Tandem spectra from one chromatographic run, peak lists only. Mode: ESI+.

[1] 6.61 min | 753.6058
135.1172 3
147.1169 4
161.1318 3
184.0743 4
313.1828 4
331.1902 6
332.1914 5
349.2016 9
350.2031 7
367.2119 9
367.3356 11
368.2169 6
368.3389 14
369.3509 88
370.3541 100
371.3579 3
383.3310 3
478.3268 12
570.5212 8
580.5340 3
625.4174 3
682.5244 2
694.5141 16
700.5339 16
718.5443 21
734.5642 6
735.5646 8
736.5560 23

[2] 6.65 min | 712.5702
339.2867 2
367.3371 4
369.3516 9
383.3283 100
384.3327 3
412.3682 3
413.2865 9
439.3074 9
563.4927 2
577.5144 15
677.5482 35
694.5775 3
695.5534 16

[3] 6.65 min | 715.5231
135.1131 4
161.1319 6
175.1539 3
214.1649 3
219.2070 5
241.1967 8
295.2298 5
367.3342 63
368.3364 100
369.3496 48
369.3975 3
370.3570 16
370.3774 3
371.3422 3
383.3261 51
384.3242 12
385.3394 5
386.3472 6
470.3239 3
562.4722 5
662.5643 3
680.5289 3
680.5560 18
697.5035 3
697.5353 7
697.5574 7
697.6105 15
698.5654 5

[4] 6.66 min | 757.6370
184.0732 100
317.2110 3
318.2144 2
335.2211 2
369.3483 31
370.3528 38
574.4871 4
686.5532 5
698.4742 7
704.5651 12
722.5741 8
734.5750 3
735.5670 5
736.5754 3
739.6057 3
755.1902 2

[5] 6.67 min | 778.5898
179.1440 1
184.0728 7
257.2231 1
277.2152 2
339.1970 2
357.1994 2
369.3510 34
370.3517 2
375.2160 2
410.2252 2
467.3680 3
502.3349 2
505.3478 4
589.4743 4
605.5452 1
725.5390 5
725.5811 2
734.5630 1
743.5538 7
760.5753 2
760.5992 4
761.5820 15
762.5819 2
772.5767 7
773.5721 1
773.5870 2
774.5699 2
778.5831 100

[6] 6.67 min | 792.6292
184.0730 100
369.3515 6
526.3202 3
734.5634 98

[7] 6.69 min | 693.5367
59.0621 4
131.8406 1
147.1160 2
184.0713 5
185.0687 2
257.2274 2
259.2459 1
282.1361 3
308.1776 1
325.1978 2
325.2360 4
369.3434 10
369.3583 6
370.3588 7
381.3169 1
383.3264 10
383.3395 8
384.3325 2
549.4778 7
551.5255 8
552.5032 39
552.5833 2
578.5042 6
675.5162 5
675.5415 7
676.5896 2
693.5454 100

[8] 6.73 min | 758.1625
184.0727 100
369.3483 9
370.3533 12
371.3569 3
756.1281 2

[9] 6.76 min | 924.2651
207.0335 1
219.1732 1
221.0842 1
223.0615 1
225.0439 1
266.9987 2
281.0506 4
285.0084 1
297.0821 2
299.0617 1
341.0155 5
355.0686 19
359.0250 1
371.0991 21
415.0409 1
429.0865 16
445.1188 13
503.1015 2
519.1351 2
651.1346 1
836.6022 1
837.5943 1
873.1824 1
889.2275 10
924.2587 100

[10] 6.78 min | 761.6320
86.0981 3
125.0000 7
184.0731 100
185.0758 45
496.3371 2
497.3406 3
759.1373 16

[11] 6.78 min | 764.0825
184.0726 100
185.0759 37
186.0777 25
187.0806 4
369.3493 6
370.3519 6
579.5280 12
710.5555 3
749.5780 3
760.5851 5
761.5891 11

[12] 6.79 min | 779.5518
184.0720 2
340.2011 1
357.2081 2
368.3399 1
369.3488 14
370.3524 13
376.2178 1
478.3299 5
479.3430 1
491.3063 1
504.3434 5
505.3489 1
506.3538 1
508.3720 1
577.5178 3
596.5334 1
638.4203 1
651.4407 2
720.5439 1
726.5600 2
744.5594 7
760.5787 2
761.5737 3
761.6132 1
762.5353 2
762.5839 3
762.6050 1
779.5610 100

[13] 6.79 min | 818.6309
184.0728 18
760.5803 100
786.5955 3
810.5892 2

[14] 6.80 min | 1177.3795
184.0731 10
369.3557 2
734.5561 2
748.5715 3
758.5632 2
760.5790 100
761.5803 18
762.5844 4
782.5609 9
783.5638 5
786.5951 16
787.5960 11
808.5814 4
810.5978 16
811.5992 11
832.5856 2
833.5773 2
834.5945 51
835.5960 14
836.6074 4
1177.3634 25

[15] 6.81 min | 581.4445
147.1196 2
149.1232 3
163.1171 3
191.1037 3
220.1109 4
229.1512 2
230.1617 3
232.1735 7
247.1691 4
248.1730 5
257.1552 5
258.1577 3
265.1756 3
275.1648 18
276.1643 19
293.1749 13
294.1764 10
294.1999 8
312.1850 5
369.3518 27
371.3605 18
518.4606 32
546.4495 13
546.4833 10
549.4286 3
564.4669 100
564.5118 5
579.6327 6

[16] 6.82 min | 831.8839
184.0730 36
185.0751 3
649.5172 3
773.5108 3
810.5955 89
811.5982 100
812.6023 18

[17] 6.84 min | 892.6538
184.0730 12
391.2839 11
526.3179 2
832.5684 4
834.5990 100
839.6841 2
857.6838 2
857.7035 2
874.6602 6
892.6546 54

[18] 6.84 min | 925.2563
184.0674 3
281.0422 3
282.0527 2
341.0154 6
342.0144 11
355.0730 17
356.0670 10
370.3603 3
371.1006 22
372.1090 7
429.0884 4
429.1197 3
430.0841 7
445.1157 7
446.1136 4
446.1302 3
504.1140 2
520.1324 3
579.5463 6
786.6031 4
807.5917 3
810.6016 52
810.6386 9
865.5322 3
890.2215 4
890.2545 5
907.6708 3
925.2690 100

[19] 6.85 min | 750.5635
147.1162 1
161.1318 1
163.1535 1
184.0729 10
185.0758 2
186.0778 1
243.2065 1
259.2398 1
287.2774 1
329.1730 1
347.1815 1
361.2791 2
365.1950 2
367.3331 1
369.3495 32
370.3454 1
382.2223 2
383.3319 1
387.2852 1
390.2750 1
575.5006 1
636.4584 1
715.5367 3
732.5157 1
732.5550 2
733.5402 4
750.5743 100

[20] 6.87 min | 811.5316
86.0982 4
125.0002 9
184.0730 100
184.8500 4
184.9620 7
185.0756 39
524.3668 4
525.3699 5
527.3280 2
808.9924 28

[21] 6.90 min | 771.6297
135.1162 3
147.1164 4
161.1334 4
175.1482 2
184.0735 44
185.0756 3
229.1943 2
243.2086 3
244.2121 2
332.1943 2
349.1990 5
350.2012 3
367.2134 4
367.3309 2
368.2099 4
369.3499 83
370.3545 100
371.3615 3
384.3656 3
718.5524 7
736.5408 4
736.5643 4
753.6113 5
754.5754 4

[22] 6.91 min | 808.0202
184.0733 41
185.0760 5
786.5961 87
787.5989 100
788.6021 31

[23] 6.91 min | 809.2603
146.9816 2
184.0732 100
185.0770 6
186.0787 3
604.5316 3
625.5163 6
626.5209 11
749.4989 7
750.5128 13
773.5046 4
786.5952 35
786.6608 2
787.5964 46
788.6005 65
789.6032 40
790.5972 3
790.6168 6
791.6400 3

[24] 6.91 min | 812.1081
86.0981 3
125.0003 6
184.0734 100
185.0764 26
186.0775 3
808.9856 4

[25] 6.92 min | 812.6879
125.0003 5
184.0734 100
185.0763 48
186.0779 21
809.9930 16

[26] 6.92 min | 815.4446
184.0736 87
185.0758 24
186.0770 25
187.0805 6
369.3503 11
370.3530 7
398.3851 5
759.5652 11
786.5931 100
787.5862 4
798.5848 4
810.5959 97
812.6107 13
813.0831 4

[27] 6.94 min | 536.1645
73.0494 2
147.0650 9
149.0438 5
221.0847 5
223.0648 4
265.0180 4
280.1560 2
281.0497 69
299.0612 18
326.9661 11
341.0179 8
359.0258 2
415.0358 25
503.1067 37
519.1378 28
536.1641 100

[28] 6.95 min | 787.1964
86.0981 3
125.0000 9
184.0728 100
185.0755 22
524.3682 3
784.0668 4
785.0695 7

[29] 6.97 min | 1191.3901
184.0727 7
786.5964 100
787.5961 19
788.6044 2
808.5763 5
809.5823 5
810.5964 52
811.6023 8
1191.3751 10

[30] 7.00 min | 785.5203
184.0729 100
185.0759 12
368.3412 4
369.3509 75
370.3530 86
381.1909 9
382.1911 9
383.3617 7
384.3691 7
398.3904 7
732.5627 7
750.5491 24
767.5643 4
767.6134 4
768.5472 4

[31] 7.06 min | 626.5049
121.0992 2
135.1152 4
161.1306 4
175.1462 6
215.1749 3
223.1317 13
248.2591 2
369.3525 100
370.3566 3
383.3454 3
383.3683 6
535.4497 3
568.4420 3
591.4610 7
609.4395 7
609.4637 8
609.4843 5
626.5006 46

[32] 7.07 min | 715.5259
201.1738 6
293.1700 8
317.2020 5
333.2079 5
347.1873 20
367.3333 91
368.3373 100
369.3506 62
370.3516 34
383.3303 23
384.3326 4
386.3433 9
401.3334 4
441.3192 12
442.3226 5
552.5112 14
562.4481 5
644.5501 6
655.4984 4
660.4472 4
662.5597 16
680.5169 8
680.5530 16
680.5869 15
697.5333 4
697.5826 9
698.5356 9
713.2396 6

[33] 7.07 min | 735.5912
135.1175 4
147.1165 5
161.1329 4
175.1493 4
184.0731 32
185.0775 6
189.1615 2
215.1801 2
257.2232 3
259.2393 3
287.2737 3
313.1771 3
331.1908 8
332.1927 2
348.2141 3
349.2013 11
350.1994 3
366.2304 4
367.2108 13
368.3386 2
369.3499 100
370.3531 21
384.3317 4
535.4013 3
699.5283 7
700.5293 4
717.5554 16
718.5398 10

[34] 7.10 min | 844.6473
184.0723 12
369.3492 5
579.5284 4
621.3107 2
786.5937 100
827.4735 3
827.6307 2

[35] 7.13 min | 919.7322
184.0774 3
369.3535 6
370.3532 6
391.2844 8
392.2800 4
492.3891 3
534.5201 3
574.4887 5
589.4411 3
589.4789 4
589.4977 3
590.4835 23
601.4348 3
602.4513 4
606.4681 3
627.4587 5
628.4535 10
628.4879 3
630.4783 4
760.5729 5
784.6215 6
824.6172 5
848.6732 7
866.6855 30
884.7034 72
901.7104 10
902.6348 7
919.7325 100

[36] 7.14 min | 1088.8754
159.1009 4
264.2656 3
369.3507 100
484.4197 2
485.3937 8
502.4237 37
527.4440 29
534.5227 25
537.4234 2
537.5302 17
544.4347 4
552.5340 19
552.5645 2
562.4794 2
574.5130 7
575.5201 8
576.5173 6
590.4937 3
812.5790 2
813.0833 5
814.6522 3
1070.8229 2
1088.8749 21

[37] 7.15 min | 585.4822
135.1168 3
147.1154 4
161.1329 4
162.1337 3
257.2224 2
287.2769 2
369.3502 40
370.3537 100

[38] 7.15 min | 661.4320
293.1782 5
369.3501 3
370.3531 1
381.3160 1
383.3301 10
437.2011 2
468.3792 1
493.2495 7
549.3133 14
605.3597 9
605.3831 8
643.4968 1
661.4326 100

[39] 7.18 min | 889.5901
163.1082 5
184.0725 7
219.1737 53
362.1697 12
363.1799 6
524.2700 5
525.2752 8
564.3578 6
576.4988 4
579.5257 5
580.3405 4
581.3392 6
686.3803 19
742.4353 12
743.4509 19
760.4492 6
782.4985 6
788.6091 9
798.4902 4
799.5068 100
802.6174 11
836.6907 4
854.6576 4
854.6945 6
871.6764 5
872.6285 6
872.6578 6
889.5962 47

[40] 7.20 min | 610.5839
59.0629 17
257.2215 1
264.2658 2
312.2588 3
337.2837 2
338.2778 2
339.2880 2
355.0715 1
369.3493 57
397.3865 2
534.5219 2
575.4915 15
593.4672 3
593.5117 3
610.5826 100

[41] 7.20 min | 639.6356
88.1131 54
147.1141 2
216.1459 1
224.0582 3
264.2668 14
369.3593 6
370.3556 17
510.1819 2
510.2891 4
534.5246 30
552.5319 10
552.5591 4
566.2493 4
566.3406 10
622.3156 33
622.3971 29
622.4335 1
639.6336 100

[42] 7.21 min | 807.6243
184.0730 7
369.3528 1
370.3560 1
383.3678 1
397.3802 1
494.3924 1
506.3526 1
576.5100 2
578.5311 1
602.5159 1
624.5652 7
747.5888 1
748.5615 14
762.6025 4
763.5964 1
772.6072 2
772.6398 1
786.5887 2
789.5931 1
789.6359 1
790.5710 1
790.6226 4
805.0873 1
807.6296 100

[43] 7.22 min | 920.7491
369.3501 4
471.3399 3
489.3576 4
529.3903 4
534.5198 11
552.5331 2
573.4844 5
589.4749 3
590.4805 3
611.4641 10
628.4626 2
629.4662 7
727.5966 4
741.5918 2
743.5638 4
745.6030 3
753.6033 12
755.6059 3
767.6110 19
785.6247 14
849.6967 15
860.5634 32
867.6960 68
885.7065 32
902.7451 4
902.8708 7
903.6754 3
920.7404 100

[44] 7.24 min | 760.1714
184.0731 100
185.0765 4
369.3496 3
391.2047 2
741.6261 2

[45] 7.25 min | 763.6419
86.0984 2
125.0007 6
184.0736 100
185.0764 42
511.3552 3
761.1477 14

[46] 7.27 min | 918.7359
277.2166 6
293.2100 4
369.3478 2
391.2866 2
491.4090 2
503.3355 2
529.3908 2
573.4842 8
589.4792 28
605.4727 12
609.4454 3
627.4593 32
629.4828 2
759.5732 6
761.5831 3
769.5952 2
783.6134 4
785.6274 2
801.6139 4
847.6788 3
865.6841 28
883.6957 78
918.7292 100

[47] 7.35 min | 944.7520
277.2158 5
293.2078 2
369.3502 2
391.2798 2
597.4904 2
599.4986 8
609.4465 2
613.4775 2
615.4949 25
627.4603 26
629.4779 6
631.4910 12
635.4645 2
785.5856 7
791.6148 3
795.6088 2
809.6243 5
827.6395 4
873.6874 5
891.6967 46
909.7073 81
926.6943 2
944.7428 100

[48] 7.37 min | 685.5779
135.1169 3
147.1154 4
159.1225 3
161.1356 5
173.1328 2
175.1498 3
203.1782 2
205.1958 2
215.1798 3
219.2132 2
243.2158 2
247.2463 2
257.1884 3
259.2400 2
285.2428 2
287.2723 3
299.2030 7
317.2128 17
365.3269 3
367.3374 3
369.3521 95
370.3643 3
383.3305 100
451.4297 2
555.4885 3
650.5464 4
667.5346 9
668.5231 7

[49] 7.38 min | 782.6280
147.1151 5
184.0733 100
264.2682 24
333.2035 6
347.1936 6
351.2202 9
369.3524 43
370.3495 6
383.3675 26
397.3829 93
429.3768 5
575.5023 19
577.5189 5
584.5764 10
599.5120 7
602.5845 41
620.6002 5
715.5315 10
722.5621 5
729.5760 9
747.5875 42
764.6334 100
765.5870 13
765.6196 5

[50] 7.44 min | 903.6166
163.1118 3
217.1588 4
219.1736 37
249.1848 3
307.1143 2
346.1763 3
362.1707 5
363.1746 3
524.2737 4
525.2791 4
564.3403 11
580.3372 3
581.3430 6
632.3284 6
686.3707 6
687.3787 3
688.3907 3
742.4429 7
743.4453 16
782.4954 5
798.5007 4
799.5078 59
816.6167 2
830.5211 2
850.6917 29
868.6498 2
868.6939 4
903.6143 100

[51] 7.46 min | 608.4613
121.1043 3
123.1151 3
147.1136 7
149.1292 4
161.1387 3
205.0909 5
223.0478 5
223.0906 6
224.0533 5
240.1820 3
243.2110 4
247.2456 3
257.2366 4
261.2223 7
272.1999 4
281.1284 3
309.2383 4
311.2639 7
313.2759 17
337.2702 11
339.2960 3
369.3491 76
573.4844 100
591.4149 14
591.4549 6
591.4985 9
591.5627 4
608.4619 32

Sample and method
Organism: Rattus norvegicus
Method: reversed phase LC-QTOF
Feeding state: Fed
Time: 52 weeks of diet
Treatment: ad libitum feeding
Material: plasma
Genotype: low capacity runner
Study: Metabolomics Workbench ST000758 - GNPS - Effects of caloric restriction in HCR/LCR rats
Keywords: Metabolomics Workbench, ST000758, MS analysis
